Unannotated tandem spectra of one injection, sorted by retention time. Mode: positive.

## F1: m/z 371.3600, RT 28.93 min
135.005 <39>
136.045 <29>
147.026 <28>
148.007 <34>
149.045 <24>
161.050 <36>
162.048 <52>
163.059 <34>
176.074 <30>
189.094 <30>
190.082 <39>
203.126 <26>
204.135 <49>
205.111 <27>
215.127 <23>
216.110 <51>
217.227 <24>
220.132 <29>
230.137 <42>
233.148 <24>
234.158 <41>
235.150 <29>
243.080 <37>
244.130 <100>
245.180 <47>
248.197 <25>
257.211 <23>
258.271 <62>
259.167 <39>
260.178 <70>
261.174 <37>
274.183 <45>
275.190 <26>
288.334 <53>
289.210 <41>
314.249 <24>

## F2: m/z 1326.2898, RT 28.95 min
557.512 <29>
674.717 <48>
981.744 <86>
1034.224 <100>
1194.865 <48>
1264.942 <24>
1267.173 <70>
1268.237 <65>
1272.120 <43>
1274.373 <24>
1278.795 <27>
1279.902 <30>
1284.723 <25>
1291.134 <41>
1307.894 <32>
1316.145 <43>

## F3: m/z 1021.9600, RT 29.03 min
243.196 <7>
288.329 <8>
369.318 <98>
370.279 <100>
371.385 <37>
450.387 <7>
636.558 <8>
649.502 <8>
650.582 <20>
651.611 <41>
652.599 <65>
653.650 <38>
664.685 <11>
665.624 <10>
676.633 <7>
690.532 <23>
691.558 <32>
693.734 <9>
698.628 <23>
699.657 <11>
705.688 <17>
707.575 <7>
718.696 <8>
719.595 <11>
725.687 <11>
732.664 <26>
733.658 <20>
737.771 <7>
738.676 <37>
739.762 <61>
744.658 <11>
745.649 <15>
759.739 <10>
812.779 <12>
813.656 <15>
1003.875 <15>

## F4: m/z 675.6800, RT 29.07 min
305.208 <75>
306.175 <100>
307.196 <40>
369.444 <2>
370.419 <5>
371.400 <4>
639.655 <3>
657.628 <8>

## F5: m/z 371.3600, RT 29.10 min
135.052 <44>
136.066 <43>
147.144 <41>
148.081 <52>
149.023 <27>
150.144 <42>
161.088 <45>
162.071 <68>
163.129 <31>
164.189 <23>
176.086 <34>
189.074 <23>
190.101 <66>
191.092 <24>
203.147 <28>
204.169 <60>
205.125 <41>
216.179 <34>
217.157 <29>
220.229 <32>
230.205 <33>
231.125 <33>
233.262 <28>
234.183 <65>
235.206 <41>
243.134 <34>
244.167 <100>
245.186 <66>
258.197 <45>
259.185 <53>
260.198 <67>
261.193 <54>
274.220 <44>
275.216 <33>
288.248 <59>
289.253 <63>

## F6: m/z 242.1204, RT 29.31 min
97.929 <5>
112.017 <3>
113.091 <2>
168.217 <5>
169.023 <9>
179.014 <3>
181.923 <100>
182.936 <12>
184.073 <8>
196.128 <5>
197.112 <2>
199.893 <16>
200.835 <3>
206.181 <4>
224.162 <31>
225.244 <23>

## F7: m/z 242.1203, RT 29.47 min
98.057 <3>
169.131 <13>
174.130 <2>
182.011 <100>
183.093 <14>
184.030 <2>
197.240 <2>
199.187 <4>
199.984 <6>
205.167 <5>
205.856 <7>
224.137 <37>
225.222 <13>

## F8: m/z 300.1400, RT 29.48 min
71.101 <7>
114.024 <19>
135.095 <12>
137.033 <2>
144.154 <3>
152.108 <4>
153.061 <5>
163.858 <19>
167.997 <9>
169.160 <10>
173.134 <25>
188.240 <4>
206.144 <2>
225.109 <13>
236.277 <14>
237.161 <3>
240.052 <14>
245.194 <13>
254.114 <2>
258.185 <17>
265.192 <32>
282.007 <49>
283.131 <100>

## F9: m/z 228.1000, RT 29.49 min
69.069 <4>
88.049 <4>
95.128 <9>
111.082 <4>
120.943 <5>
123.074 <9>
124.109 <4>
127.090 <7>
131.117 <3>
139.939 <11>
152.195 <5>
154.062 <6>
155.143 <3>
156.934 <6>
165.119 <3>
166.861 <8>
167.959 <100>
168.992 <66>
170.019 <75>
171.017 <3>
175.159 <8>
181.013 <2>
182.122 <6>
186.024 <57>
186.938 <75>
187.969 <25>
200.023 <15>
204.897 <7>
206.250 <9>
210.117 <87>
211.149 <42>

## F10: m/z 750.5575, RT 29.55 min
319.268 <15>
369.324 <17>
371.157 <21>
453.265 <13>
547.683 <16>
562.506 <22>
565.037 <16>
582.180 <20>
595.428 <15>
614.514 <26>
615.302 <13>
620.461 <15>
621.555 <13>
625.567 <15>
626.703 <17>
632.455 <30>
636.051 <19>
644.892 <14>
648.892 <13>
662.586 <32>
663.554 <32>
664.999 <19>
665.787 <16>
676.467 <22>
690.355 <54>
691.488 <23>
692.497 <50>
693.814 <14>
707.668 <27>
713.761 <15>
715.700 <55>
716.725 <13>
732.261 <100>
732.867 <57>
733.592 <38>
742.368 <14>

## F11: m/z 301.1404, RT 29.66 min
146.954 <17>
151.096 <25>
156.146 <6>
163.040 <13>
171.022 <6>
173.120 <9>
187.047 <3>
188.974 <27>
197.110 <12>
211.072 <3>
227.283 <4>
240.206 <51>
241.004 <62>
245.294 <17>
252.884 <9>
259.195 <10>
262.976 <4>
273.248 <11>
283.311 <39>
284.109 <25>
301.145 <100>

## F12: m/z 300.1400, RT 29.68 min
105.024 <11>
105.987 <7>
156.141 <39>
168.001 <13>
184.126 <21>
200.060 <9>
218.231 <64>
240.243 <100>
241.918 <23>
265.189 <39>
266.286 <24>
283.151 <75>

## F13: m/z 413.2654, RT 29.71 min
171.013 <4>
189.021 <5>
223.149 <2>
276.902 <2>
283.033 <3>
301.147 <100>
302.171 <4>
325.187 <3>
353.108 <9>
354.164 <3>
355.240 <4>
394.262 <3>
395.323 <18>
396.227 <3>

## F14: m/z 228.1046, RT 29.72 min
110.978 <3>
112.127 <3>
115.035 <3>
123.048 <8>
128.111 <6>
134.001 <2>
140.135 <6>
152.991 <5>
156.098 <7>
164.186 <2>
166.150 <3>
167.969 <91>
169.190 <18>
170.004 <100>
175.128 <7>
182.020 <16>
182.863 <6>
184.194 <4>
186.019 <23>
187.013 <76>
188.058 <9>
191.180 <4>
192.173 <24>
193.170 <24>
193.968 <3>
196.123 <11>
200.039 <3>
204.807 <11>
209.162 <4>
210.061 <78>
211.009 <53>
211.920 <3>
219.188 <3>

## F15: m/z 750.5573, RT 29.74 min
321.058 <9>
359.310 <9>
370.231 <11>
382.372 <21>
447.908 <10>
479.283 <10>
492.836 <10>
502.238 <10>
506.601 <9>
537.828 <8>
552.588 <9>
563.350 <7>
565.222 <10>
582.271 <7>
614.536 <23>
632.306 <7>
634.536 <10>
648.773 <8>
663.414 <37>
665.235 <15>
676.620 <10>
688.160 <12>
690.448 <45>
691.371 <28>
692.404 <47>
704.736 <7>
705.550 <9>
706.481 <9>
707.720 <15>
708.860 <15>
714.373 <14>
715.522 <25>
731.728 <22>
732.682 <100>
733.570 <37>
744.535 <13>

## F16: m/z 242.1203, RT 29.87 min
121.959 <3>
128.057 <2>
135.059 <4>
169.056 <6>
182.026 <100>
182.955 <4>
184.119 <3>
186.220 <3>
195.161 <2>
198.191 <7>
199.168 <6>
200.127 <3>
211.971 <3>
223.168 <3>
224.066 <30>
225.030 <18>

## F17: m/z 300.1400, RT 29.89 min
74.086 <12>
96.998 <5>
135.097 <23>
136.135 <17>
147.103 <17>
148.939 <7>
166.928 <15>
171.033 <52>
179.975 <11>
202.210 <13>
219.186 <13>
226.017 <68>
239.962 <72>
241.196 <7>
242.087 <10>
245.191 <14>
251.104 <23>
252.278 <6>
254.024 <7>
256.184 <15>
264.018 <10>
265.248 <10>
266.210 <21>
282.119 <61>
283.081 <100>
289.180 <11>

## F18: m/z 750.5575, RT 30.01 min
292.192 <11>
338.276 <9>
401.239 <11>
403.276 <8>
494.301 <9>
530.285 <11>
533.677 <13>
536.436 <9>
542.467 <11>
545.326 <9>
560.666 <11>
582.401 <10>
600.421 <11>
603.327 <9>
614.128 <15>
615.057 <34>
620.246 <15>
636.096 <11>
647.816 <10>
659.429 <9>
662.594 <17>
663.532 <60>
664.873 <20>
665.807 <18>
682.228 <9>
688.784 <12>
689.648 <21>
690.411 <43>
691.787 <14>
692.473 <55>
704.661 <22>
714.289 <17>
715.521 <20>
731.872 <33>
732.632 <100>
733.656 <41>

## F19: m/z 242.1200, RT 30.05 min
106.005 <3>
121.013 <4>
135.155 <4>
142.188 <5>
169.094 <4>
179.781 <2>
181.959 <100>
183.058 <11>
184.160 <8>
185.163 <5>
195.180 <2>
196.251 <3>
197.080 <5>
200.064 <7>
206.061 <2>
207.150 <3>
224.104 <27>
225.189 <9>

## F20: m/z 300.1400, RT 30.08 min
108.959 <8>
122.954 <13>
126.146 <10>
151.109 <8>
167.831 <12>
182.105 <5>
186.800 <9>
200.142 <7>
211.217 <27>
227.058 <15>
240.199 <10>
240.877 <23>
242.184 <5>
263.829 <3>
265.126 <18>
277.189 <11>
282.112 <100>
283.194 <73>

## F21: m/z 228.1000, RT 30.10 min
85.082 <3>
95.037 <3>
97.108 <4>
99.076 <7>
114.062 <7>
123.158 <3>
126.038 <7>
128.007 <4>
129.025 <3>
135.018 <8>
140.119 <7>
141.170 <3>
142.184 <4>
144.127 <3>
150.078 <4>
151.055 <5>
152.159 <15>
154.134 <5>
156.106 <3>
164.106 <6>
167.062 <10>
167.987 <100>
169.146 <23>
170.093 <64>
182.171 <14>
186.017 <36>
187.074 <76>
188.239 <8>
193.169 <14>
194.178 <4>
200.165 <8>
201.088 <4>
204.984 <15>
210.203 <91>
211.117 <42>
213.144 <3>

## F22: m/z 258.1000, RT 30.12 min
82.032 <5>
106.127 <2>
109.000 <6>
111.030 <3>
113.084 <5>
123.012 <3>
124.130 <9>
125.919 <2>
127.111 <3>
130.920 <3>
135.974 <6>
145.062 <5>
146.025 <8>
146.959 <3>
157.999 <2>
163.130 <4>
168.101 <9>
169.914 <5>
173.085 <4>
180.208 <3>
190.861 <2>
197.189 <4>
198.161 <16>
199.156 <27>
200.194 <5>
210.198 <12>
212.025 <3>
214.150 <5>
216.181 <12>
222.142 <4>
223.151 <10>
239.031 <7>
240.188 <100>
241.180 <89>
241.851 <11>

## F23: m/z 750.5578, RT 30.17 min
316.343 <10>
321.177 <15>
327.217 <12>
333.254 <11>
371.133 <19>
381.299 <26>
415.253 <13>
502.474 <11>
526.403 <10>
560.495 <12>
588.370 <14>
607.554 <12>
612.620 <9>
613.831 <13>
614.595 <17>
620.622 <24>
626.610 <18>
630.492 <15>
631.699 <13>
663.590 <31>
665.418 <28>
682.662 <13>
689.656 <10>
690.475 <53>
691.384 <9>
692.437 <46>
704.522 <18>
709.247 <14>
714.338 <17>
715.369 <39>
718.405 <14>
731.781 <40>
732.634 <100>
733.644 <34>
741.284 <15>
742.080 <21>

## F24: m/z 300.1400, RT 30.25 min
97.902 <46>
165.108 <6>
167.960 <17>
182.152 <26>
199.957 <18>
206.120 <49>
211.130 <20>
218.149 <7>
224.218 <40>
226.041 <51>
227.153 <15>
239.961 <56>
254.279 <12>
258.053 <19>
264.222 <55>
282.319 <100>
283.189 <90>

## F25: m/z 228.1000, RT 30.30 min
74.013 <3>
101.126 <8>
116.071 <3>
119.120 <8>
121.123 <3>
123.133 <4>
128.143 <7>
138.038 <4>
140.183 <11>
142.056 <3>
143.129 <4>
150.069 <3>
165.026 <3>
166.106 <3>
167.114 <9>
168.042 <98>
169.140 <18>
170.028 <100>
175.209 <11>
180.077 <3>
182.201 <7>
186.153 <18>
186.993 <95>
187.988 <17>
192.231 <41>
193.155 <15>
197.059 <5>
204.949 <31>
210.064 <53>
211.083 <65>

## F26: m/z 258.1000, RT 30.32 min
69.090 <3>
97.920 <4>
98.950 <3>
123.041 <8>
128.009 <4>
143.051 <6>
151.189 <4>
158.059 <11>
161.129 <7>
163.073 <4>
167.969 <10>
169.104 <4>
171.079 <3>
181.061 <5>
182.095 <14>
185.067 <9>
186.073 <3>
190.054 <3>
195.086 <5>
198.086 <12>
199.056 <20>
199.949 <3>
201.157 <12>
202.041 <6>
212.984 <4>
214.092 <10>
215.114 <13>
215.910 <12>
217.017 <4>
218.093 <6>
222.092 <6>
223.159 <13>
230.110 <8>
239.179 <18>
240.045 <73>
241.040 <100>

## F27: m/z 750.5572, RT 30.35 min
395.240 <10>
401.139 <10>
431.057 <11>
463.094 <14>
537.437 <9>
553.383 <12>
560.414 <16>
564.321 <15>
576.294 <20>
582.082 <11>
590.242 <17>
592.129 <10>
614.184 <15>
620.377 <11>
626.080 <11>
637.183 <13>
644.358 <12>
653.821 <13>
663.374 <24>
665.394 <19>
683.440 <10>
688.893 <12>
689.658 <10>
690.423 <35>
692.247 <100>
696.584 <11>
703.426 <10>
705.390 <10>
709.658 <16>
714.383 <20>
715.440 <13>
720.468 <11>
731.654 <54>
732.539 <76>
733.451 <41>
741.706 <10>

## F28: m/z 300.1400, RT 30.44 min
104.087 <3>
114.086 <3>
123.070 <3>
137.156 <7>
139.990 <6>
161.058 <7>
167.096 <4>
183.174 <23>
199.790 <9>
206.170 <6>
234.245 <6>
237.178 <7>
240.211 <37>
244.898 <9>
255.916 <3>
257.989 <5>
278.798 <35>
282.196 <100>
283.088 <86>

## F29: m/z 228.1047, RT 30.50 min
95.020 <4>
103.092 <3>
108.998 <3>
111.118 <5>
112.031 <3>
120.882 <4>
124.084 <4>
134.037 <2>
140.089 <2>
153.052 <3>
155.030 <5>
165.044 <3>
166.928 <7>
168.001 <100>
169.015 <26>
169.912 <54>
174.151 <3>
179.092 <4>
182.056 <36>
183.146 <7>
184.991 <2>
185.954 <16>
186.936 <64>
187.955 <20>
191.220 <9>
192.231 <37>
193.114 <20>
196.087 <3>
200.182 <16>
200.940 <4>
204.967 <10>
210.024 <78>
211.090 <55>
221.994 <3>
223.009 <4>

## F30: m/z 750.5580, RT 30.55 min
303.121 <100>
304.165 <17>
429.051 <4>
493.301 <4>
517.414 <5>
564.968 <6>
580.045 <4>
588.213 <5>
589.478 <4>
597.201 <4>
603.779 <5>
607.161 <5>
614.253 <12>
618.397 <4>
620.188 <4>
636.208 <6>
648.515 <5>
655.610 <5>
662.391 <4>
663.403 <17>
665.018 <10>
679.610 <4>
687.098 <4>
688.041 <6>
690.262 <21>
691.444 <4>
692.328 <19>
704.351 <6>
713.770 <5>
714.750 <6>
715.504 <8>
720.683 <4>
725.598 <4>
731.449 <4>
732.557 <43>
733.613 <11>

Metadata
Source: Homo sapiens
Mass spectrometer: LTQ Velos ETD
Clinical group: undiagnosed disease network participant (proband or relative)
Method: LC-MS/MS lipidomics, positive mode
Material: blood plasma
Project: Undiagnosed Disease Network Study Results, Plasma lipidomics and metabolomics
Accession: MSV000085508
